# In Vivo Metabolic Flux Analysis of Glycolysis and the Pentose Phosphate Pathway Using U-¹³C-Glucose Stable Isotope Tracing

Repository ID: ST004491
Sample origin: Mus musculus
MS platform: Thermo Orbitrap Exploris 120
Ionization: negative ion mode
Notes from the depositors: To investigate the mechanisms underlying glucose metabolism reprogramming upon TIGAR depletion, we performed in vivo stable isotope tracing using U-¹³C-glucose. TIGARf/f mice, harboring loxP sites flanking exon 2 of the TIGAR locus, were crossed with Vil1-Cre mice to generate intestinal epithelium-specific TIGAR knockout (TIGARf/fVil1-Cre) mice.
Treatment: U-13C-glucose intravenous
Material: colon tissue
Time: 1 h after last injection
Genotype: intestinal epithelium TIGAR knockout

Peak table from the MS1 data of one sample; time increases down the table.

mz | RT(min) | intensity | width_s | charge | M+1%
617.0182 | 5.67 | 3.5e5 | 2 | - | -
563.0320 | 5.67 | 3.2e5 | 2 | 1 | 48
72.0172 | 5.68 | 4.9e5 | 7 | - | -
828.0538 | 5.68 | 2.9e5 | 2 | - | -
192.0180 | 5.68 | 1.7e6 | 1 | 1 | 6
519.0412 | 5.68 | 1.6e6 | 3 | 1 | 11
117.0104 | 5.68 | 8.8e5 | 5 | - | -
323.0286 | 5.68 | 5.3e5 | 3 | - | -
535.0372 | 5.68 | 2.2e6 | 2 | 1 | 21
120.9809 | 5.68 | 9.5e5 | 2 | - | -
941.1124 | 5.68 | 8.4e5 | 2 | 1 | 22
165.0404 | 5.68 | 6.9e5 | 2 | - | -
452.0477 | 5.68 | 5.9e5 | 2 | 1 | 18
387.9718 | 5.68 | 3.3e5 | 3 | - | -
193.0262 | 5.68 | 2.9e5 | 2 | - | -
340.9371 | 5.68 | 2.8e5 | 2 | - | -
663.0837 | 5.68 | 2.7e5 | 2 | - | -
271.9843 | 5.68 | 2.3e5 | 2 | - | -
843.1357 | 5.69 | 2.1e6 | 2 | 1 | 22
135.0301 | 5.69 | 1.4e6 | 2 | - | -
730.0770 | 5.69 | 1.2e6 | 2 | 1 | 16
501.0307 | 5.69 | 1.2e6 | 2 | 1 | 8
403.0536 | 5.69 | 2.6e5 | 2 | - | -
538.0470 | 5.69 | 2.4e5 | 2 | 1 | 33
158.9254 | 5.69 | 1.2e6 | 2 | - | -
179.0561 | 5.69 | 6.4e5 | 4 | - | -
892.1254 | 5.69 | 2.8e5 | 2 | - | -
200.9472 | 5.69 | 2.6e5 | 2 | - | -
614.0892 | 5.69 | 2.5e5 | 2 | - | -
311.9768 | 5.69 | 2.3e5 | 2 | - | -
111.0088 | 5.70 | 1.5e6 | 1 | - | -
112.0517 | 5.70 | 1.4e6 | 3 | - | -
865.1177 | 5.70 | 3.8e5 | 2 | 1 | 17
752.0590 | 5.70 | 2.7e5 | 3 | - | -
409.0430 | 5.70 | 5.4e5 | 2 | 1 | 15
654.0822 | 5.70 | 4.5e5 | 2 | - | -
443.0464 | 5.70 | 2.6e5 | 3 | - | -
226.0391 | 5.71 | 4.8e5 | 2 | - | -
298.0238 | 5.71 | 4.2e5 | 2 | - | -
470.0582 | 5.71 | 3.2e5 | 2 | 1 | 35
364.9677 | 5.71 | 3.1e5 | 1 | - | -
541.0232 | 5.71 | 2.8e5 | 2 | - | -
254.0340 | 5.71 | 2.5e5 | 2 | - | -
166.0179 | 5.71 | 2.4e5 | 2 | - | -
149.9867 | 5.71 | 2.1e5 | 2 | - | -
265.0426 | 5.71 | 1.1e6 | 2 | - | -
358.9477 | 5.71 | 1.0e6 | 2 | 1 | 22
165.0405 | 5.71 | 9.4e5 | 4 | - | -
194.9465 | 5.71 | 6.4e5 | 1 | - | -
361.9578 | 5.71 | 4.4e5 | 2 | - | -
356.9993 | 5.71 | 2.7e5 | 2 | 1 | 25
519.0521 | 5.71 | 2.3e5 | 2 | 1 | 41
262.0325 | 5.72 | 1.3e6 | 2 | 1 | 24
237.9887 | 5.72 | 9.5e5 | 1 | - | -
134.0472 | 5.72 | 4.1e5 | 1 | - | -
618.0038 | 5.72 | 2.6e5 | 3 | - | -
219.9781 | 5.72 | 1.2e6 | 2 | - | -
759.0230 | 5.72 | 3.4e5 | 2 | - | -
661.0460 | 5.73 | 4.9e5 | 2 | 1 | 13
129.0194 | 5.73 | 4.1e5 | 4 | - | -
239.9371 | 5.73 | 2.9e5 | 3 | - | -
563.0691 | 5.73 | 2.9e5 | 2 | - | -
900.0419 | 5.73 | 2.3e5 | 2 | - | -
275.0217 | 5.73 | 2.1e5 | 4 | - | -
281.0309 | 5.73 | 1.5e6 | 2 | 1 | 5
802.0651 | 5.73 | 6.7e5 | 2 | 1 | 19
136.0243 | 5.73 | 6.2e5 | 7 | - | -
112.0121 | 5.73 | 5.4e5 | 3 | - | -
173.0091 | 5.73 | 5.0e5 | 4 | - | -
845.1072 | 5.73 | 4.9e5 | 2 | - | -
704.0883 | 5.73 | 4.0e5 | 2 | - | -
943.0840 | 5.73 | 3.8e5 | 2 | 1 | 15
217.9891 | 5.73 | 3.4e5 | 3 | - | -
520.0269 | 5.73 | 3.1e5 | 2 | 1 | 13
154.9656 | 5.73 | 2.2e5 | 3 | - | -
303.0129 | 5.74 | 1.0e6 | 3 | - | -
318.9868 | 5.74 | 4.3e5 | 2 | - | -
379.0077 | 5.74 | 3.7e5 | 2 | - | -
444.0320 | 5.74 | 3.0e5 | 2 | - | -
422.0500 | 5.74 | 2.7e5 | 2 | - | -
322.0446 | 5.74 | 1.1e6 | 2 | 1 | 10
259.9707 | 5.75 | 5.3e5 | 4 | - | -
241.9601 | 5.75 | 4.8e5 | 3 | - | -
391.0552 | 5.75 | 4.4e5 | 2 | - | -
400.9897 | 5.75 | 3.5e5 | 3 | - | -
275.9446 | 5.75 | 2.4e5 | 4 | - | -
73.0204 | 5.75 | 2.2e5 | 2 | - | -
116.0071 | 5.76 | 1.8e6 | 3 | - | -
129.0194 | 5.76 | 4.7e5 | 3 | - | -
118.0145 | 5.76 | 2.1e5 | 2 | - | -
72.0172 | 5.76 | 8.2e5 | 1 | - | -
117.0104 | 5.76 | 7.9e5 | 7 | - | -
87.0087 | 5.76 | 6.7e5 | 2 | - | -
112.0122 | 5.76 | 6.0e5 | 5 | - | -
444.0912 | 5.77 | 5.9e5 | 2 | 1 | 16
608.0542 | 5.77 | 4.8e5 | 2 | 1 | 16
138.9707 | 5.77 | 4.6e5 | 1 | - | -
73.0206 | 5.77 | 2.7e5 | 1 | - | -
170.9391 | 5.77 | 2.7e5 | 3 | - | -
165.0405 | 5.77 | 1.1e6 | 4 | - | -
565.0121 | 5.77 | 5.5e5 | 2 | 1 | 21
467.0350 | 5.77 | 4.0e5 | 2 | 1 | 11
891.1135 | 5.77 | 3.6e5 | 2 | 1 | 19
706.0318 | 5.77 | 2.7e5 | 2 | - | -
580.9862 | 5.77 | 2.3e5 | 2 | - | -
586.0593 | 5.77 | 1.2e6 | 4 | 1 | 50
351.0568 | 5.77 | 1.1e6 | 2 | 1 | 32
173.0091 | 5.77 | 5.6e5 | 4 | - | -
588.0660 | 5.77 | 4.3e5 | 4 | - | -
592.0794 | 5.77 | 3.2e5 | 4 | 1 | 21
113.0154 | 5.77 | 2.5e5 | 2 | - | -
354.0669 | 5.77 | 2.4e5 | 2 | - | -
194.0297 | 5.77 | 2.3e5 | 3 | - | -
753.1876 | 5.77 | 2.2e5 | 3 | 1 | 49
621.0377 | 5.78 | 6.0e5 | 2 | 1 | 52
261.0381 | 5.78 | 4.6e5 | 2 | - | -
75.0088 | 5.78 | 4.5e5 | 6 | - | -
589.0694 | 5.78 | 4.2e5 | 4 | 1 | 60
624.0474 | 5.78 | 2.8e5 | 2 | 1 | 62
138.9707 | 5.78 | 7.3e5 | 2 | - | -
94.9808 | 5.78 | 3.2e5 | 3 | - | -
338.9887 | 5.79 | 1.5e6 | 10 | 1 | 9
262.0325 | 5.79 | 8.0e5 | 2 | 1 | 26
265.0426 | 5.79 | 5.6e5 | 2 | - | -
356.9993 | 5.79 | 2.4e5 | 2 | - | -
302.0647 | 5.79 | 1.3e6 | 2 | 1 | 8
358.9477 | 5.79 | 9.5e5 | 2 | 1 | 18
147.0299 | 5.79 | 2.9e5 | 9 | - | -
519.0522 | 5.79 | 2.8e5 | 2 | 1 | 34
378.9813 | 5.79 | 2.6e5 | 2 | 1 | 22
199.0013 | 5.79 | 2.5e5 | 3 | 1 | 19
196.8949 | 5.80 | 2.1e6 | 3 | - | -
116.0071 | 5.80 | 1.2e6 | 4 | - | -
361.9579 | 5.80 | 2.2e5 | 2 | 1 | 22
126.9493 | 5.80 | 2.2e5 | 7 | 1 | 17
629.1349 | 5.80 | 2.0e6 | 2 | 1 | 23
292.0432 | 5.80 | 3.9e5 | 2 | - | -
388.9583 | 5.81 | 7.9e5 | 2 | 1 | 24
71.0139 | 5.81 | 1.3e6 | 1 | - | -
89.0244 | 5.81 | 1.3e6 | 4 | - | -
124.0074 | 5.81 | 1.1e6 | 2 | - | -
116.9286 | 5.81 | 1.1e6 | 5 | - | -
75.0088 | 5.81 | 7.2e5 | 3 | - | -
306.9399 | 5.81 | 5.7e5 | 3 | 1 | 13
100.9336 | 5.81 | 2.9e5 | 5 | - | -
408.0117 | 5.82 | 3.7e5 | 2 | - | -
538.9283 | 5.82 | 2.5e5 | 3 | - | -
502.9203 | 5.82 | 1.1e6 | 2 | 1 | 19
424.9769 | 5.82 | 7.8e5 | 3 | 1 | 13
522.9539 | 5.82 | 7.3e5 | 2 | 1 | 12
178.8843 | 5.82 | 5.4e5 | 5 | - | -
806.9972 | 5.82 | 5.1e5 | 2 | 1 | 31
407.0083 | 5.82 | 4.3e5 | 2 | - | -
440.9509 | 5.82 | 3.5e5 | 2 | 1 | 15
480.9722 | 5.83 | 4.0e5 | 3 | 1 | 12
274.8722 | 5.83 | 3.5e5 | 4 | - | -
268.9160 | 5.83 | 1.3e6 | 2 | 1 | 11
165.0405 | 5.83 | 1.2e6 | 4 | 1 | 8
766.0530 | 5.83 | 7.6e5 | 2 | 1 | 25
96.9601 | 5.83 | 4.4e5 | 2 | - | -
271.9261 | 5.83 | 3.8e5 | 2 | 1 | 16
197.8950 | 5.83 | 3.3e5 | 5 | - | -
788.0352 | 5.83 | 2.4e5 | 2 | - | -
89.0244 | 5.84 | 1.2e6 | 3 | - | -
168.9909 | 5.84 | 1.1e6 | 2 | 1 | 14
172.0008 | 5.84 | 3.9e5 | 2 | - | -
319.0436 | 5.84 | 3.7e5 | 2 | 1 | 28
725.1088 | 5.84 | 8.9e5 | 2 | 1 | 24
482.0096 | 5.84 | 4.9e5 | 2 | 1 | 17
457.1006 | 5.84 | 3.4e5 | 2 | 1 | 19
417.0345 | 5.84 | 3.2e5 | 2 | 1 | 14
365.0607 | 5.84 | 3.1e5 | 2 | - | -
747.0907 | 5.84 | 3.0e5 | 2 | 1 | 26
461.9760 | 5.84 | 2.9e5 | 2 | - | -
194.9058 | 5.85 | 1.4e6 | 5 | - | -
189.0517 | 5.85 | 6.2e5 | 2 | 1 | 12
384.0327 | 5.85 | 5.8e5 | 2 | 1 | 12
141.0169 | 5.85 | 4.3e5 | 9 | - | -
367.0674 | 5.85 | 2.8e5 | 2 | - | -
400.0065 | 5.85 | 2.6e5 | 2 | - | -
366.0640 | 5.85 | 2.3e5 | 2 | - | -
195.9058 | 5.85 | 2.3e5 | 5 | - | -
85.0295 | 5.85 | 1.7e6 | 1 | - | -
192.0231 | 5.85 | 1.6e6 | 11 | - | -
435.1191 | 5.85 | 5.6e5 | 2 | 1 | 28
134.8947 | 5.85 | 4.6e5 | 5 | - | -
86.0328 | 5.85 | 3.1e5 | 1 | - | -
421.0658 | 5.85 | 2.8e5 | 2 | 1 | 18
203.0674 | 5.85 | 2.6e5 | 2 | - | -
71.0139 | 5.86 | 1.3e6 | 3 | - | -
87.0087 | 5.86 | 6.4e5 | 4 | - | -
175.0156 | 5.86 | 2.4e5 | 2 | - | -
545.1169 | 5.86 | 3.2e5 | 2 | 1 | 16
565.0478 | 5.86 | 3.3e5 | 5 | - | -
130.0227 | 5.87 | 1.5e6 | 2 | - | -
86.0328 | 5.87 | 1.4e6 | 2 | - | -
174.0125 | 5.87 | 8.5e5 | 2 | - | -
131.0261 | 5.87 | 6.0e5 | 2 | - | -
141.0169 | 5.87 | 5.0e5 | 2 | - | -
175.0158 | 5.87 | 4.6e5 | 2 | - | -
113.0155 | 5.87 | 3.3e5 | 7 | - | -
96.9696 | 5.88 | 1.8e6 | 2 | - | -
387.1174 | 5.88 | 1.6e6 | 3 | 1 | 14
179.0561 | 5.88 | 5.3e5 | 7 | - | -
302.0647 | 5.88 | 2.6e5 | 3 | - | -
221.0601 | 5.88 | 2.4e5 | 5 | - | -
96.9696 | 5.89 | 2.0e6 | 1 | - | -
280.0356 | 5.89 | 5.2e5 | 5 | 1 | 7
630.1939 | 5.89 | 4.2e5 | 4 | 1 | 21
275.0217 | 5.89 | 2.2e5 | 5 | - | -
122.9853 | 5.89 | 2.2e5 | 5 | - | -
646.1681 | 5.89 | 7.2e5 | 4 | 1 | 16
117.0104 | 5.89 | 6.0e5 | 5 | - | -
136.0243 | 5.89 | 5.5e5 | 5 | 1 | 17
132.0303 | 5.89 | 4.2e5 | 4 | - | -
88.0404 | 5.89 | 3.3e5 | 5 | - | -
71.0139 | 5.90 | 1.7e6 | 3 | - | -
608.2120 | 5.90 | 1.2e6 | 3 | 1 | 18
791.2781 | 5.90 | 7.5e5 | 3 | 1 | 27
829.2342 | 5.90 | 4.8e5 | 4 | 1 | 23
134.0472 | 5.90 | 3.6e5 | 3 | - | -
974.3440 | 5.90 | 2.1e5 | 3 | 1 | 38
96.9696 | 5.90 | 1.8e6 | 4 | - | -
813.2603 | 5.90 | 2.5e5 | 4 | - | -
307.0799 | 5.91 | 2.8e5 | 5 | - | -
89.0244 | 5.91 | 1.2e6 | 4 | - | -
87.0087 | 5.91 | 6.7e5 | 2 | - | -
96.9601 | 5.91 | 4.8e5 | 4 | - | -
72.9931 | 5.91 | 4.4e5 | 5 | - | -
116.0071 | 5.91 | 1.5e6 | 3 | - | -
141.0170 | 5.92 | 5.5e5 | 7 | - | -
306.0766 | 5.92 | 1.7e6 | 5 | - | -
203.1037 | 5.93 | 4.7e5 | 2 | - | -
236.9880 | 5.93 | 3.4e5 | 5 | - | -
88.0404 | 5.93 | 2.7e5 | 1 | - | -
192.0231 | 5.93 | 2.0e6 | 4 | - | -
193.0264 | 5.93 | 1.0e6 | 15 | - | -
194.0298 | 5.94 | 2.7e5 | 3 | - | -
98.9559 | 5.94 | 2.4e5 | 1 | - | -
536.0688 | 5.94 | 4.3e5 | 2 | 1 | 28
134.8947 | 5.95 | 4.5e5 | 4 | - | -
313.0041 | 5.95 | 4.1e5 | 3 | - | -
294.9934 | 5.95 | 3.3e5 | 3 | 1 | 18
280.0262 | 5.95 | 2.6e5 | 2 | - | -
88.0404 | 5.95 | 2.3e5 | 2 | - | -
98.9643 | 5.95 | 2.1e5 | 1 | - | -
174.9374 | 5.96 | 1.9e6 | 2 | - | -
377.9935 | 5.96 | 1.1e6 | 2 | - | -
216.9094 | 5.96 | 7.2e5 | 2 | - | -
179.8826 | 5.96 | 3.9e5 | 1 | - | -
79.9573 | 5.96 | 2.3e5 | 1 | - | -
259.8394 | 5.96 | 1.0e6 | 1 | - | -
97.9595 | 5.96 | 4.1e5 | 2 | - | -
540.0557 | 5.96 | 3.4e5 | 2 | 1 | 34
176.9169 | 5.96 | 3.3e5 | 2 | - | -
156.9269 | 5.96 | 2.9e5 | 3 | - | -
236.8837 | 5.96 | 2.3e5 | 1 | - | -
116.9286 | 5.97 | 1.1e6 | 2 | - | -
252.9148 | 5.97 | 2.5e5 | 3 | - | -
196.8853 | 5.97 | 1.2e6 | 2 | - | -
262.0325 | 5.97 | 7.6e5 | 3 | - | -
787.0214 | 5.97 | 3.3e5 | 2 | 1 | 22
89.0244 | 5.98 | 8.8e5 | 1 | - | -
260.0258 | 5.98 | 8.1e5 | 3 | - | -
265.0426 | 5.98 | 6.9e5 | 3 | - | -
625.9368 | 5.98 | 3.9e5 | 2 | 1 | 19
519.0523 | 5.98 | 3.0e5 | 2 | 1 | 52
263.0360 | 5.98 | 2.4e5 | 3 | - | -
872.1202 | 5.98 | 2.1e5 | 2 | - | -
689.0545 | 5.98 | 1.4e6 | 2 | 1 | 15
359.9999 | 5.98 | 1.1e6 | 2 | 1 | 29
134.0472 | 5.98 | 1.0e6 | 1 | - | -
261.0293 | 5.98 | 5.5e5 | 2 | - | -
766.0180 | 5.98 | 3.0e5 | 2 | 1 | 54
711.0385 | 5.98 | 2.4e5 | 1 | - | -
358.9477 | 5.99 | 1.1e6 | 2 | 1 | 18
363.0099 | 5.99 | 9.8e5 | 2 | - | -
231.1350 | 5.99 | 2.7e5 | 3 | - | -
361.9578 | 5.99 | 2.3e5 | 2 | - | -
201.0254 | 5.99 | 1.4e6 | 1 | - | -
282.9531 | 5.99 | 1.2e6 | 2 | - | -
209.0303 | 5.99 | 5.7e5 | 3 | - | -
179.0561 | 5.99 | 5.0e5 | 3 | - | -
113.0155 | 5.99 | 4.2e5 | 3 | - | -
285.9632 | 5.99 | 3.6e5 | 2 | - | -
284.9109 | 5.99 | 3.3e5 | 3 | - | -
129.0194 | 6.00 | 7.2e5 | 7 | - | -
118.9986 | 6.00 | 4.1e5 | 8 | - | -
445.0157 | 6.00 | 2.8e5 | 1 | - | -
100.9880 | 6.00 | 2.5e5 | 7 | - | -
561.9076 | 6.00 | 5.1e5 | 4 | - | -
525.4638 | 6.00 | 3.4e5 | 4 | - | -
117.0102 | 6.00 | 2.9e5 | 1 | - | -
134.0176 | 6.00 | 2.1e6 | 3 | - | -
329.0280 | 6.00 | 1.1e6 | 2 | - | -
173.0091 | 6.00 | 9.1e5 | 4 | - | -
244.9524 | 6.00 | 7.5e5 | 2 | - | -
166.9751 | 6.00 | 7.0e5 | 2 | - | -
235.9737 | 6.00 | 5.9e5 | 4 | - | -
147.0299 | 6.00 | 5.1e5 | 4 | - | -
393.9043 | 6.00 | 4.7e5 | 4 | - | -
194.0297 | 6.00 | 3.7e5 | 3 | - | -
534.4476 | 6.00 | 3.5e5 | 2 | 2 | 69
209.1547 | 6.00 | 3.5e5 | 2 | - | -
790.4460 | 6.00 | 3.1e5 | 4 | 2 | 48
280.9494 | 6.00 | 2.9e5 | 3 | - | -
195.0510 | 6.00 | 2.5e5 | 1 | - | -
422.0878 | 6.00 | 2.3e5 | 2 | - | -
370.9337 | 6.00 | 2.3e5 | 2 | - | -
623.9014 | 6.00 | 2.1e5 | 3 | - | -
394.9081 | 6.00 | 2.1e5 | 3 | - | -
524.9616 | 6.01 | 1.9e6 | 3 | 1 | 20
603.9564 | 6.01 | 1.7e6 | 4 | 1 | 17
547.9447 | 6.01 | 1.7e6 | 2 | 1 | 16
410.9139 | 6.01 | 1.4e6 | 4 | - | -
562.9060 | 6.01 | 1.2e6 | 3 | 1 | 24
112.0121 | 6.01 | 9.7e5 | 5 | - | -
126.4981 | 6.01 | 8.7e5 | 3 | - | -
262.9630 | 6.01 | 7.3e5 | 2 | - | -
158.9257 | 6.01 | 6.7e5 | 2 | - | -
408.0115 | 6.01 | 6.5e5 | 4 | - | -
158.9234 | 6.01 | 5.8e5 | 3 | - | -
135.0299 | 6.01 | 4.8e5 | 5 | - | -
243.0180 | 6.01 | 4.7e5 | 3 | - | -
226.9419 | 6.01 | 4.7e5 | 1 | - | -
528.9739 | 6.01 | 3.4e5 | 3 | - | -
466.0019 | 6.01 | 3.4e5 | 4 | - | -
594.0951 | 6.01 | 3.3e5 | 2 | - | -
593.0912 | 6.01 | 2.7e5 | 2 | - | -
799.4310 | 6.01 | 2.7e5 | 2 | 2 | 59
126.4964 | 6.01 | 2.4e5 | 3 | - | -
169.9852 | 6.01 | 2.2e5 | 2 | - | -
402.9949 | 6.01 | 1.7e6 | 5 | 1 | 17
589.9760 | 6.01 | 9.9e5 | 4 | - | -
201.0710 | 6.01 | 9.3e5 | 3 | 1 | 17
583.9654 | 6.01 | 8.3e5 | 2 | - | -
264.4740 | 6.01 | 8.2e5 | 3 | - | -
591.0847 | 6.01 | 6.6e5 | 2 | 1 | 47
607.9244 | 6.01 | 6.4e5 | 4 | 1 | 31
146.0459 | 6.01 | 6.3e5 | 2 | - | -
605.9136 | 6.01 | 5.7e5 | 3 | 1 | 43
265.1479 | 6.01 | 5.2e5 | 3 | - | -
535.9470 | 6.01 | 4.8e5 | 5 | - | -
271.4641 | 6.01 | 3.7e5 | 2 | - | -
301.4747 | 6.01 | 3.3e5 | 2 | - | -
247.9626 | 6.01 | 2.1e5 | 2 | - | -
203.0866 | 6.02 | 1.7e6 | 3 | - | -
1034.9528 | 6.02 | 1.6e6 | 4 | 1 | 46
89.0244 | 6.02 | 1.2e6 | 5 | - | -
87.0087 | 6.02 | 8.9e5 | 10 | - | -
523.9905 | 6.02 | 6.1e5 | 3 | - | -
158.9391 | 6.02 | 4.8e5 | 5 | - | -
528.4579 | 6.02 | 4.4e5 | 4 | - | -
128.0353 | 6.02 | 4.3e5 | 3 | - | -
88.0404 | 6.02 | 3.3e5 | 11 | - | -
561.1687 | 6.02 | 3.2e5 | 2 | - | -
302.0518 | 6.02 | 2.9e5 | 2 | - | -
101.0244 | 6.02 | 2.7e5 | 3 | - | -
165.0404 | 6.02 | 1.8e6 | 1 | - | -
781.4561 | 6.02 | 1.3e6 | 4 | 2 | 72
263.9765 | 6.02 | 9.9e5 | 3 | 2 | 29
203.0822 | 6.02 | 3.9e5 | 4 | - | -
203.0231 | 6.02 | 3.3e5 | 5 | - | -
120.0316 | 6.02 | 3.0e5 | 3 | - | -
545.4317 | 6.02 | 2.8e5 | 2 | - | -
991.6912 | 6.02 | 2.7e5 | 2 | - | -
652.0465 | 6.02 | 2.6e5 | 2 | - | -
482.9402 | 6.02 | 2.2e5 | 3 | - | -
346.0558 | 6.02 | 2.1e5 | 6 | - | -
789.4450 | 6.03 | 8.8e5 | 2 | 2 | 64
1035.4542 | 6.03 | 4.8e5 | 2 | 1 | 57
298.1297 | 6.03 | 2.7e5 | 5 | - | -
518.9776 | 6.03 | 2.3e5 | 3 | - | -
174.9925 | 6.03 | 2.2e5 | 4 | - | -
798.9305 | 6.03 | 2.1e5 | 3 | - | -
915.2402 | 6.03 | 4.2e5 | 2 | 1 | 37
394.9008 | 6.03 | 2.9e5 | 4 | - | -
112.0517 | 6.04 | 9.8e5 | 27 | - | -
1042.9425 | 6.04 | 3.7e5 | 3 | - | -
173.0091 | 6.05 | 6.4e5 | 2 | - | -
527.9703 | 6.05 | 1.7e6 | 6 | - | -
535.9515 | 6.05 | 2.6e5 | 2 | - | -
792.4450 | 6.05 | 2.3e5 | 4 | 2 | 79
711.0221 | 6.05 | 2.3e5 | 6 | - | -
302.0647 | 6.05 | 2.2e5 | 2 | - | -
254.9817 | 6.05 | 3.3e5 | 2 | - | -
625.9346 | 6.06 | 3.5e5 | 5 | - | -
800.4348 | 6.06 | 2.4e5 | 3 | 1 | 54
543.9446 | 6.06 | 9.5e5 | 7 | 1 | 13
609.9607 | 6.06 | 2.5e5 | 5 | - | -
178.8841 | 6.06 | 2.2e5 | 5 | - | -
165.0405 | 6.07 | 1.8e6 | 5 | - | -
192.0231 | 6.07 | 1.8e6 | 2 | - | -
766.0184 | 6.07 | 2.8e5 | 2 | - | -
436.9249 | 6.08 | 3.4e5 | 2 | 1 | 20
561.0084 | 6.08 | 3.1e5 | 2 | - | -
274.8722 | 6.08 | 2.5e5 | 4 | - | -
579.0190 | 6.08 | 2.2e5 | 2 | - | -
196.8949 | 6.08 | 1.3e6 | 6 | - | -
89.0244 | 6.08 | 8.6e5 | 4 | - | -
